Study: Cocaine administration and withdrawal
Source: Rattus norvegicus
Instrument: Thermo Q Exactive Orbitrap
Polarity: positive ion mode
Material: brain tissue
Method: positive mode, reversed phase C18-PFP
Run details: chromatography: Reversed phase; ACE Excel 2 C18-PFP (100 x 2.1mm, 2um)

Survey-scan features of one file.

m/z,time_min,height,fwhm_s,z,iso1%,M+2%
296.0,6.29,3.2e4,6,-,-,-
305.8,6.29,3.2e4,4,-,-,-
294.0,6.29,3.1e4,3,-,-,-
211.0,6.29,3.5e4,32,-,-,-
280.0,6.29,3.4e4,5,-,-,-
123.2,6.29,3.1e4,16,-,-,-
127.2,6.30,1.0e5,21,-,-,-
164.1,6.30,9.6e4,29,-,-,-
147.1,6.30,8.3e4,29,-,-,-
84.2,6.30,3.8e4,8,-,-,-
295.0,6.31,5.6e4,5,-,-,-
165.0,6.31,9.9e4,21,-,-,-
221.2,6.31,4.2e4,10,-,-,-
275.9,6.31,3.4e4,7,-,-,-
261.9,6.31,3.1e4,7,-,-,-
95.6,6.32,5.3e4,5,-,-,-
188.0,6.34,4.4e4,8,-,-,-
194.0,6.37,8.3e4,17,-,-,-
96.1,6.53,4.1e4,4,-,-,-
209.9,6.65,8.8e4,36,-,-,-
